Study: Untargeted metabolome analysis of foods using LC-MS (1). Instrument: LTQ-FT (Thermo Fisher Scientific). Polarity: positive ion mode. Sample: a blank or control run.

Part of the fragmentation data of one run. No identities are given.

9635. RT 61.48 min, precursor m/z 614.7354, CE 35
# MAJOR (over 40%)
323.3848, 596.2813
# MODERATE (10 to 40%)
506.4045, 517.9866, 560.8754

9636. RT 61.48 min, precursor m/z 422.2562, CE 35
# MAJOR (over 40%)
226.8788, 255.0692, 311.0934, 330.2832, 337.4171, 370.9335, 391.2227, 404.1780, 405.2256
# MODERATE (10 to 40%)
413.8712

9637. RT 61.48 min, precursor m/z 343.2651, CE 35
# MAJOR (over 40%)
325.2170
# MINOR (up to 10%)
211.1667, 297.1512, 299.3059, 307.3112, 311.9495, 326.0946

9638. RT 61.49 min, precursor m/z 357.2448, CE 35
# MAJOR (over 40%)
339.3398
# MODERATE (10 to 40%)
321.2386
# MINOR (up to 10%)
269.2057, 299.3549, 315.9317, 333.9004

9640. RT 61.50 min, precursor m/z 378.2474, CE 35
# MAJOR (over 40%)
342.7466, 359.9848, 361.1544
# MODERATE (10 to 40%)
136.9219, 178.9192, 193.0379, 281.0519, 288.9424, 343.4022, 350.3667

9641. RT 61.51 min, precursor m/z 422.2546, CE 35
# MAJOR (over 40%)
173.9362, 386.4752, 403.9909
# MODERATE (10 to 40%)
268.2292, 288.1416, 373.1926, 377.4584, 394.0304

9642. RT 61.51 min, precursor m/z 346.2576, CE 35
# MAJOR (over 40%)
296.2012, 311.0742, 328.2053, 329.0779
# MODERATE (10 to 40%)
171.0944, 223.0853, 237.0418, 252.9331, 293.0836, 315.2764

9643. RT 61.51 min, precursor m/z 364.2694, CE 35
# MAJOR (over 40%)
155.0939, 317.8199, 346.2024, 347.0844
# MODERATE (10 to 40%)
113.1023, 223.2451, 252.9417, 277.1466, 320.0172, 333.2124

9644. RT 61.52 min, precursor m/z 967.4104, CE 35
# MAJOR (over 40%)
267.6857, 746.4675
# MODERATE (10 to 40%)
277.4872, 419.3374

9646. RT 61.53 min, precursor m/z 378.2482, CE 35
# MAJOR (over 40%)
315.1407, 343.0215, 360.0196, 361.0366
# MODERATE (10 to 40%)
123.0669, 135.1092, 154.9242, 199.1149, 284.9009, 288.7558

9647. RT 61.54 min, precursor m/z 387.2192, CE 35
# MAJOR (over 40%)
351.3646, 368.3544, 369.2858
# MODERATE (10 to 40%)
262.9797, 269.0537, 299.0563, 341.2035, 370.1557
# MINOR (up to 10%)
178.9969, 259.2231

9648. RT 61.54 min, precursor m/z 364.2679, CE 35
# MAJOR (over 40%)
346.2320, 347.1521
# MODERATE (10 to 40%)
170.8979, 228.7694, 295.0217, 318.0960, 322.8747, 354.8692
# MINOR (up to 10%)
161.0334, 207.0057

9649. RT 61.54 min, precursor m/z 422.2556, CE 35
# MAJOR (over 40%)
189.1806, 369.1290, 373.2505, 386.4540, 404.2776
# MODERATE (10 to 40%)
241.2944, 275.1884, 311.2470, 344.2523, 387.1840

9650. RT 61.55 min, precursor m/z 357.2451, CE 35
# MAJOR (over 40%)
339.2172
# MINOR (up to 10%)
215.1143, 270.0189, 304.3761, 311.1176, 316.0935, 321.3840

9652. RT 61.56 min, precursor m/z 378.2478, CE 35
# MAJOR (over 40%)
289.1586, 342.9461, 361.1884
# MODERATE (10 to 40%)
144.9005, 189.2178, 230.9622, 291.1485, 315.0665, 342.1405, 348.9140

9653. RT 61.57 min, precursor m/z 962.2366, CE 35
# MAJOR (over 40%)
883.4568
# MODERATE (10 to 40%)
703.4399, 783.7748, 944.6140
# MINOR (up to 10%)
517.4409

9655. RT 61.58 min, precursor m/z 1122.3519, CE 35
# MAJOR (over 40%)
990.0085
# MODERATE (10 to 40%)
555.0894, 666.3027, 758.0294, 878.2972, 890.3444, 898.2063, 991.0084, 1101.6807
# MINOR (up to 10%)
917.9486

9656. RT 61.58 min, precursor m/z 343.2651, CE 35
# MAJOR (over 40%)
325.2818
# MINOR (up to 10%)
307.2233, 315.3322

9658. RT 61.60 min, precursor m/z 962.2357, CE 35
# MAJOR (over 40%)
306.0795, 819.7275, 943.7823
# MODERATE (10 to 40%)
297.8633, 492.7277, 857.7354

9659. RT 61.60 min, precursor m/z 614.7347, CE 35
# MAJOR (over 40%)
506.1402, 518.0956, 596.1330
# MODERATE (10 to 40%)
583.8578, 595.2866, 597.2321
# MINOR (up to 10%)
550.8120

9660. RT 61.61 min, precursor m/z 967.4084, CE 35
# MAJOR (over 40%)
483.5536, 937.0912
# MODERATE (10 to 40%)
301.2165, 617.7213, 894.6132

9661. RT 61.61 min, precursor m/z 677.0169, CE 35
# MAJOR (over 40%)
570.8032, 658.4207
# MODERATE (10 to 40%)
298.1423, 528.8510, 579.1277, 585.7319, 619.5217, 634.6734, 648.6478

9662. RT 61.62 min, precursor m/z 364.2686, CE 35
# MAJOR (over 40%)
328.3176, 345.9721, 347.1726
# MODERATE (10 to 40%)
129.0973, 156.8338, 170.8102, 202.1395, 205.1274, 318.6868, 322.7731

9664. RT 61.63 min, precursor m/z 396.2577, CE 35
# MAJOR (over 40%)
339.9404, 378.0551, 378.7411
# MODERATE (10 to 40%)
157.0892, 277.8378, 318.1710
# MINOR (up to 10%)
180.2097

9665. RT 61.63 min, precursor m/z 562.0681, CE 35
# MAJOR (over 40%)
405.0944, 436.8674, 459.2113, 527.2457, 544.2481
# MODERATE (10 to 40%)
353.4088, 543.1351

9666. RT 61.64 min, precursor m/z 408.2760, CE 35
# MAJOR (over 40%)
391.4159
# MODERATE (10 to 40%)
193.2385, 197.0041, 205.1454, 327.8393, 365.1514, 377.1813
# MINOR (up to 10%)
309.9041, 323.2082, 327.1803

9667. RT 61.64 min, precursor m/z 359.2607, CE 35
# MAJOR (over 40%)
341.2171
# MODERATE (10 to 40%)
251.1604, 318.0018, 323.2678
# MINOR (up to 10%)
229.1884, 265.2691, 267.2044, 295.1460, 310.1874, 342.0320

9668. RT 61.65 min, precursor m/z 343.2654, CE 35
# MAJOR (over 40%)
325.2514
# MINOR (up to 10%)
191.2474, 229.1633, 247.3110, 269.1306, 270.2252, 271.2857, 281.3442, 285.0022, 297.0909

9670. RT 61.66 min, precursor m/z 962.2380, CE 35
# MAJOR (over 40%)
640.8560, 669.6270, 926.0804
# MODERATE (10 to 40%)
297.9517, 389.9524, 485.4115, 800.5489, 912.7220

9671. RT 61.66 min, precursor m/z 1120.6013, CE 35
# MAJOR (over 40%)
778.2980, 999.5356
# MODERATE (10 to 40%)
414.2582, 927.5452, 1035.2614, 1065.4733

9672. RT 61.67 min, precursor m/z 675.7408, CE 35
# MAJOR (over 40%)
506.8197, 545.1202, 579.1686, 581.4592, 639.4926, 657.5675
# MODERATE (10 to 40%)
285.1105, 619.3888, 621.6537, 646.6181

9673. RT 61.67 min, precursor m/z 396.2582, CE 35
# MAJOR (over 40%)
371.0368, 378.0935
# MODERATE (10 to 40%)
173.1528, 242.1594, 333.0398, 335.4088, 342.8161, 354.9061, 379.2093
# MINOR (up to 10%)
316.1541

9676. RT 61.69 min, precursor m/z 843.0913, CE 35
# MAJOR (over 40%)
640.9843, 829.9816, 833.6629
# MODERATE (10 to 40%)
349.3869

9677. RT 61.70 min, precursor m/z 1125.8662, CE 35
# MAJOR (over 40%)
333.3921, 493.0599, 824.4896, 864.7715, 1064.9796, 1108.5697
# MODERATE (10 to 40%)
950.7605, 1123.9806

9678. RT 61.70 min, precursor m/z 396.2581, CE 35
# MAJOR (over 40%)
355.1724, 378.1617, 378.9696
# MODERATE (10 to 40%)
174.9271, 324.2028, 326.8260, 343.0624, 350.7802, 387.4366
# MINOR (up to 10%)
365.0139

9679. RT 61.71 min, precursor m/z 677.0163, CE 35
# MAJOR (over 40%)
641.4078, 658.8268
# MODERATE (10 to 40%)
361.3923, 504.1468, 580.5992, 605.6368

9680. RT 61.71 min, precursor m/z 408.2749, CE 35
# MAJOR (over 40%)
390.1546, 391.3850
# MODERATE (10 to 40%)
243.2975, 362.8409, 366.9224, 372.7671, 380.3639
# MINOR (up to 10%)
323.3398, 341.1579, 367.7362

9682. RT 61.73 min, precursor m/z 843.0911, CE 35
# MAJOR (over 40%)
616.3627, 701.0611, 823.0163, 824.3249, 825.1758
# MODERATE (10 to 40%)
569.2137, 629.3038

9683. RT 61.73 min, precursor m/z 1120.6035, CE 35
# MAJOR (over 40%)
990.0311, 1044.1692, 1062.1886
# MODERATE (10 to 40%)
947.3657, 1103.0117

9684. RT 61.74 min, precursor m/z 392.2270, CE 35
# MAJOR (over 40%)
148.9805, 150.0429, 166.9626, 279.8398, 343.0840, 374.0219
# MODERATE (10 to 40%)
165.0081, 279.0008, 309.3569, 346.2547

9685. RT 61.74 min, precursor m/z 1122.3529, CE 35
# MAJOR (over 40%)
990.1781
# MODERATE (10 to 40%)
667.3286, 890.2572, 991.2772, 1086.9993
# MINOR (up to 10%)
646.7919, 777.9504, 815.9711

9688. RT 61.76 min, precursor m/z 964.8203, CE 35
# MAJOR (over 40%)
923.4537, 946.3950
# MODERATE (10 to 40%)
889.4974

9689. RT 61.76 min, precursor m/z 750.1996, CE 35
# MAJOR (over 40%)
292.5791
# MODERATE (10 to 40%)
511.2706

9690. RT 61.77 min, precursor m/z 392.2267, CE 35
# MAJOR (over 40%)
149.0756, 280.1346, 374.0266, 374.9727
# MODERATE (10 to 40%)
150.1396, 165.0017, 166.8367, 342.0839, 343.2925, 369.0461

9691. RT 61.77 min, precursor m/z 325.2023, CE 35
# MAJOR (over 40%)
269.2318
# MODERATE (10 to 40%)
268.1453, 307.3311
# MINOR (up to 10%)
129.0836, 213.0726, 289.2186, 309.2683

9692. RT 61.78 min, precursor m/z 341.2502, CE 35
# MAJOR (over 40%)
323.2393
# MINOR (up to 10%)
161.1809, 169.0413, 211.0916, 214.2148, 215.2407, 226.9625, 295.0304, 299.2953, 305.0895

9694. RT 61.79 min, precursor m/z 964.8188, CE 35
# MAJOR (over 40%)
915.4498, 946.8530
# MODERATE (10 to 40%)
620.4572, 903.3723, 922.9269, 947.7259
# MINOR (up to 10%)
269.9437

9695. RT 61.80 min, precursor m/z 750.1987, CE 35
# MAJOR (over 40%)
445.4782, 452.5081, 673.9934, 714.4748, 732.6511
# MODERATE (10 to 40%)
675.7996, 715.1815

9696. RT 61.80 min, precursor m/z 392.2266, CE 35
# MAJOR (over 40%)
148.9630, 279.0529, 280.0591, 343.0502, 374.8369
# MODERATE (10 to 40%)
235.0391, 260.7193, 347.2541, 370.2051, 373.8885

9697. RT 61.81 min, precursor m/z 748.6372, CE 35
# MAJOR (over 40%)
267.0767, 693.1833, 702.0247, 730.6219
# MODERATE (10 to 40%)
424.3729, 451.7448, 653.5408, 688.9036

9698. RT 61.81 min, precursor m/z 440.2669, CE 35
# MAJOR (over 40%)
351.4242, 366.1645, 404.1159, 422.1161
# MODERATE (10 to 40%)
197.1140, 221.9587, 369.3378, 404.9006, 423.1027, 430.1562

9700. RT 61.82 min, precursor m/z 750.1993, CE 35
# MAJOR (over 40%)
590.1393, 670.2922, 704.1122, 731.8069, 733.0983
# MODERATE (10 to 40%)
383.2862, 608.1312, 681.2064

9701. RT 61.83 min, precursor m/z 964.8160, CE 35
# MAJOR (over 40%)
520.8676, 720.3917, 900.8839, 946.2216
# MODERATE (10 to 40%)
273.7147, 387.1278, 430.0220, 509.2910, 813.4929, 928.6054

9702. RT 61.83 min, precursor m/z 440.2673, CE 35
# MAJOR (over 40%)
369.1391, 421.2661, 422.3552, 423.1765, 433.8600
# MODERATE (10 to 40%)
197.0193, 261.0656, 327.2028, 386.9409, 404.9554

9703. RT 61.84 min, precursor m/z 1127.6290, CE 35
# MAJOR (over 40%)
702.9922

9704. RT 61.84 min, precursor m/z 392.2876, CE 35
# MAJOR (over 40%)
148.9571, 278.8916, 279.8979, 356.3661
# MODERATE (10 to 40%)
150.0531, 163.1704, 243.1880, 261.0073, 346.2593, 357.2769

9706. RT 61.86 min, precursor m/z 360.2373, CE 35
# MAJOR (over 40%)
324.9264, 342.3007, 343.1949
# MODERATE (10 to 40%)
237.0597, 248.9371, 252.8457, 263.1931, 271.2673, 289.1580, 311.1332

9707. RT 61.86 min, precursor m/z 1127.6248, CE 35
# MAJOR (over 40%)
340.8497

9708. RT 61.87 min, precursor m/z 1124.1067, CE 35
# MAJOR (over 40%)
1030.6580, 1105.7761, 1114.7842
# MODERATE (10 to 40%)
407.8846, 892.2173, 912.3026, 960.6404, 1073.0153
# MINOR (up to 10%)
469.7317

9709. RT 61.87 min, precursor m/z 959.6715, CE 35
# MAJOR (over 40%)
267.4693, 366.3745

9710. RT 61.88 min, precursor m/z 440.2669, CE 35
# MAJOR (over 40%)
261.0508, 279.2255, 363.0270, 387.0533, 396.0908, 421.5112, 422.2923, 423.1496
# MODERATE (10 to 40%)
366.2699, 408.9921

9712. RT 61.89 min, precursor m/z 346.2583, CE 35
# MAJOR (over 40%)
305.0022, 328.3189, 329.2779
# MODERATE (10 to 40%)
145.1490, 169.2059, 190.9777, 293.2090, 310.2286
# MINOR (up to 10%)
261.1183, 315.2101

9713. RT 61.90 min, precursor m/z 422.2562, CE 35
# MAJOR (over 40%)
373.2401, 387.1036, 390.6717, 404.1328, 405.0713
# MODERATE (10 to 40%)
285.2578, 329.2220, 355.3188, 363.0455, 376.3561

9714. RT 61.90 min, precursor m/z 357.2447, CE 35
# MAJOR (over 40%)
339.2394
# MINOR (up to 10%)
263.0137, 315.1990, 316.0365, 321.2725, 347.9653

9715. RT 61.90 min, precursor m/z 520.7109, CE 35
# MAJOR (over 40%)
417.4063, 474.0303, 502.6921, 512.5321
# MODERATE (10 to 40%)
304.8091, 404.3139, 426.2623, 464.8958, 467.2424, 501.8047

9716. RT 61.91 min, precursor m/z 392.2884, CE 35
# MAJOR (over 40%)
149.0166, 279.8128, 373.9981, 374.7567
# MODERATE (10 to 40%)
156.9868, 179.2331, 237.2126, 278.8204, 341.2013, 343.3478

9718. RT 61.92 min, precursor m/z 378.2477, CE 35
# MAJOR (over 40%)
342.8979, 360.2214, 361.0753
# MODERATE (10 to 40%)
156.9683, 195.0701, 203.0235, 216.9153, 250.8733, 289.0607, 315.2032

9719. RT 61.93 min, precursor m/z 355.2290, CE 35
# MAJOR (over 40%)
313.8411, 337.2224
# MINOR (up to 10%)
258.1292, 261.2251, 267.1796, 283.1794, 297.3264, 319.2550, 331.7273, 336.4060

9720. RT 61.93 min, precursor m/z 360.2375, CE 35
# MAJOR (over 40%)
324.9815, 342.1867
# MODERATE (10 to 40%)
191.1327, 271.2958, 289.1586, 311.1518, 311.8290, 329.1792, 342.9320
# MINOR (up to 10%)
333.1836

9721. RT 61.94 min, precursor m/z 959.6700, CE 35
# MAJOR (over 40%)
814.9839, 942.2043
# MODERATE (10 to 40%)
920.5901

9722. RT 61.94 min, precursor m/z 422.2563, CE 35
# MAJOR (over 40%)
329.0494, 394.2567, 405.4831
# MODERATE (10 to 40%)
182.0439, 193.2005, 317.1210, 347.0825, 355.1815, 369.3440, 373.3736

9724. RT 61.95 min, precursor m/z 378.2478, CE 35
# MAJOR (over 40%)
360.9506, 369.8710
# MODERATE (10 to 40%)
140.9688, 177.1691, 194.9692, 288.9009, 329.0322, 343.3322, 347.1719, 359.6818

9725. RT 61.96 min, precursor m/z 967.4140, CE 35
# MAJOR (over 40%)
310.8956, 316.7117, 761.5136, 912.7054, 938.0756

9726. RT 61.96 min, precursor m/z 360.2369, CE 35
# MAJOR (over 40%)
325.1165, 341.9177, 343.0694
# MODERATE (10 to 40%)
148.8875, 237.1175, 239.2965, 271.0691, 275.0820, 311.1805, 329.1178

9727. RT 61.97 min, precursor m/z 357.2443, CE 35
# MAJOR (over 40%)
339.2784
# MODERATE (10 to 40%)
321.2250
# MINOR (up to 10%)
245.2390, 262.9793, 315.9039

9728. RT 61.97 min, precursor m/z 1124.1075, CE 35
# MAJOR (over 40%)
475.1210, 580.1268, 647.6116, 885.3958, 893.0840
# MODERATE (10 to 40%)
992.1416

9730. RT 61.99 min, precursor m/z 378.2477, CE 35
# MAJOR (over 40%)
342.7162, 360.1815, 361.0074
# MODERATE (10 to 40%)
123.0216, 127.0198, 150.8932, 155.0992, 255.1628, 288.0254, 325.0298

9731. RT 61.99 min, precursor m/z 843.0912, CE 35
# MAJOR (over 40%)
761.4274, 795.2417, 796.8862, 835.0775
# MODERATE (10 to 40%)
608.3953, 682.4961, 748.3029, 806.8637, 825.7890, 830.5965

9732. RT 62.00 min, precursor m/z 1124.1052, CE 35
# MAJOR (over 40%)
992.0996
# MODERATE (10 to 40%)
1062.6818, 1064.3486, 1087.8958, 1091.4091

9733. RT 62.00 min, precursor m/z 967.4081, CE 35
# MAJOR (over 40%)
780.5642, 954.3113, 963.1393
# MODERATE (10 to 40%)
329.7424, 357.7374, 642.4532, 878.3050, 920.8828, 950.1373, 959.6609

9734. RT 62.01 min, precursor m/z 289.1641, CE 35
# MAJOR (over 40%)
197.0925, 271.3120
# MODERATE (10 to 40%)
149.0424, 160.9372, 171.0677, 212.8958
# MINOR (up to 10%)
123.0242, 153.1170, 258.1168, 272.0088

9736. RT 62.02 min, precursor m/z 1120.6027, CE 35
# MAJOR (over 40%)
710.6658, 890.2952, 1084.2393
# MODERATE (10 to 40%)
422.1461, 547.3524, 778.2775, 989.6567, 990.2805
# MINOR (up to 10%)
701.8733

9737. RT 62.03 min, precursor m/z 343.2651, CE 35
# MAJOR (over 40%)
325.2912
# MINOR (up to 10%)
186.8159, 301.8159, 307.2910, 326.1790

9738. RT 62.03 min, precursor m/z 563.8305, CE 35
# MAJOR (over 40%)
297.0875, 511.2595, 545.0760, 547.5901
# MODERATE (10 to 40%)
358.1488, 365.0225, 463.5384, 509.2125, 522.6133, 546.1600

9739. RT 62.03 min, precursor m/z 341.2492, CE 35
# MAJOR (over 40%)
323.2857
# MINOR (up to 10%)
149.1225, 169.2068, 175.0373, 219.1282, 231.0153, 247.2886, 295.2131, 297.7057, 299.3540

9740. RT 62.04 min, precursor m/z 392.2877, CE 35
# MAJOR (over 40%)
148.9822, 239.2679, 279.9573, 314.9919, 343.2701, 356.9385, 374.1952, 375.2065
# MODERATE (10 to 40%)
167.1458, 216.7841

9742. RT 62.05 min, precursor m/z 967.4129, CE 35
# MAJOR (over 40%)
652.0210, 893.0975, 949.9886
# MODERATE (10 to 40%)
377.7911, 663.3785, 770.3815

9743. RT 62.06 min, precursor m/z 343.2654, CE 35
# MAJOR (over 40%)
325.2054
# MINOR (up to 10%)
247.2989, 273.2597

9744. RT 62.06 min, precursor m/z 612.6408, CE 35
# MAJOR (over 40%)
530.3908, 594.6154
# MODERATE (10 to 40%)
329.3871, 377.6878, 576.1942

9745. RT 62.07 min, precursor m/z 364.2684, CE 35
# MAJOR (over 40%)
314.9905, 346.7785
# MODERATE (10 to 40%)
113.0387, 207.2345, 293.1786, 309.3128, 329.3646
# MINOR (up to 10%)
240.8825, 277.2780

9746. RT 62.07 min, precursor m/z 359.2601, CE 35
# MAJOR (over 40%)
341.2342
# MODERATE (10 to 40%)
275.9869
# MINOR (up to 10%)
211.1457, 250.9893, 312.8200, 315.1535, 318.3388, 323.3651, 324.1387, 342.0485

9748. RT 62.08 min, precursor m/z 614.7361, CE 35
# MAJOR (over 40%)
587.6868, 596.2626, 601.5658, 603.4897
# MODERATE (10 to 40%)
359.1216, 455.8535, 483.3442, 569.2498, 579.3249, 605.2145

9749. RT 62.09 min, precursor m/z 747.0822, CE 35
# MAJOR (over 40%)
737.9782
# MODERATE (10 to 40%)
405.6829, 593.2068

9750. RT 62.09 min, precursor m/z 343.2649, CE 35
# MAJOR (over 40%)
325.2166
# MINOR (up to 10%)
307.2875, 325.9032

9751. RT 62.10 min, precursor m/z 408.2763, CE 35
# MAJOR (over 40%)
349.1493, 357.9001, 373.2043, 391.4597
# MODERATE (10 to 40%)
227.1031, 243.1369, 261.0954, 322.1118, 363.4475, 371.9217

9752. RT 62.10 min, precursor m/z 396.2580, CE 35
# MAJOR (over 40%)
378.3155, 379.2527
# MODERATE (10 to 40%)
233.1875, 251.1538, 255.1232, 321.9446, 324.1873, 342.9486, 360.3197, 381.2173

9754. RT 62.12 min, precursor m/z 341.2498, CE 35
# MAJOR (over 40%)
323.2870
# MINOR (up to 10%)
135.1698, 173.0903, 209.0388, 247.2970, 267.2054, 295.1593, 299.2377, 305.3465, 324.3259

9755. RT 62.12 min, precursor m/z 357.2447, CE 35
# MAJOR (over 40%)
339.2211
# MODERATE (10 to 40%)
315.9569
# MINOR (up to 10%)
173.0325, 175.1339, 214.8067, 245.3113, 310.3493, 321.1429, 333.8990

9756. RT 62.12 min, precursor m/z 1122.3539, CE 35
# MAJOR (over 40%)
878.0215, 990.0432
# MODERATE (10 to 40%)
890.0083, 991.0754, 1078.0857
# MINOR (up to 10%)
341.0051, 666.1025, 767.1407, 778.1643, 789.9128

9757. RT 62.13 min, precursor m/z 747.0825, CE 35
# MAJOR (over 40%)
425.1364, 573.5588, 702.7975
# MODERATE (10 to 40%)
555.6258, 562.5756, 641.9625, 677.5961

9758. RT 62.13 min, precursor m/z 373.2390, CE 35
# MAJOR (over 40%)
355.2094
# MODERATE (10 to 40%)
279.2726, 337.1503, 340.3154
# MINOR (up to 10%)
199.0202, 280.1580, 281.0503, 285.1807, 324.0723, 358.0147

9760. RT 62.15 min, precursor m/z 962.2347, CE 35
# MAJOR (over 40%)
680.0337, 940.0887

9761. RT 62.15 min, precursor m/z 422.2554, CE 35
# MAJOR (over 40%)
387.2373, 404.4188
# MODERATE (10 to 40%)
172.0614, 185.0802, 192.9822, 278.9630, 333.2612, 337.4064, 373.4050, 391.2883

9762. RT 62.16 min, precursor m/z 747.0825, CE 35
# MAJOR (over 40%)
383.6559, 646.4936, 675.2537, 697.5729, 710.0831, 724.2614, 728.6623
# MODERATE (10 to 40%)
431.2175, 711.3329, 718.7219

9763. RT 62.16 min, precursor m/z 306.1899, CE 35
# MAJOR (over 40%)
257.2314, 264.9505, 289.0758
# MODERATE (10 to 40%)
166.0851, 215.2554, 264.0001, 270.1549, 271.1860, 278.2743, 288.1876

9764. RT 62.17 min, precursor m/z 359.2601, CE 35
# MAJOR (over 40%)
341.2607
# MODERATE (10 to 40%)
251.2242
# MINOR (up to 10%)
235.2377, 262.1882, 276.0866, 295.1946, 296.0905, 313.1190, 315.0341, 323.3548

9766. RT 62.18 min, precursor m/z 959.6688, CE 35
# MAJOR (over 40%)
615.2982, 904.5312, 944.8666, 947.5872
# MODERATE (10 to 40%)
941.9628

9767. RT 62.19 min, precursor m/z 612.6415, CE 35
# MAJOR (over 40%)
195.8822, 357.2273, 532.2792, 593.9363, 595.3337
# MODERATE (10 to 40%)
469.1929

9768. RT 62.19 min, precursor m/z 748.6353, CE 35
# MAJOR (over 40%)
322.3762, 454.3604, 524.0823, 650.6979, 730.4316, 731.1733
# MODERATE (10 to 40%)
224.9947, 546.4489, 675.6658, 721.2463

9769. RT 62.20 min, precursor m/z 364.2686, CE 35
# MAJOR (over 40%)
121.0590, 168.9903, 315.2748, 320.1105, 323.3671, 346.3730, 347.3368
# MODERATE (10 to 40%)
112.9385, 147.1317, 313.0518

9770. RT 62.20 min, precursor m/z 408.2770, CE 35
# MAJOR (over 40%)
390.4508, 391.3888
# MODERATE (10 to 40%)
278.2980, 279.2771, 329.0959, 341.1830, 367.1470, 372.7892, 379.1389
# MINOR (up to 10%)
365.7075

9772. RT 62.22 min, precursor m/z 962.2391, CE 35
# MAJOR (over 40%)
897.0300, 934.8155

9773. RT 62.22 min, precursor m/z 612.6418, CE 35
# MAJOR (over 40%)
473.2805, 519.9157, 577.0956, 594.2795
# MODERATE (10 to 40%)
445.0274, 534.0236, 557.1993, 592.7899

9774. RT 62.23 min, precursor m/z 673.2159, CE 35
# MAJOR (over 40%)
216.1563, 653.1327, 655.7143, 658.1570
# MODERATE (10 to 40%)
615.0765, 628.5120

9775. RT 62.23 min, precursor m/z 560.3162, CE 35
# MAJOR (over 40%)
337.2391, 375.9554, 440.5095, 480.2958, 514.0264, 514.9372, 525.2748, 542.2189, 543.1770
# MODERATE (10 to 40%)
472.7805

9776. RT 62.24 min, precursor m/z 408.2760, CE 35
# MAJOR (over 40%)
269.1969, 270.9988, 282.2541, 350.1546, 355.1033, 372.8127, 390.2820, 391.0959
# MODERATE (10 to 40%)
279.7535, 337.3539

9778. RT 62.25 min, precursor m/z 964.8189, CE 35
# MAJOR (over 40%)
300.9839, 856.7997, 903.6374, 933.1843, 946.9229

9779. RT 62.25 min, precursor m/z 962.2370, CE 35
# MAJOR (over 40%)
864.4677, 917.4061, 953.0468
# MODERATE (10 to 40%)
396.9282, 597.4689, 821.5947
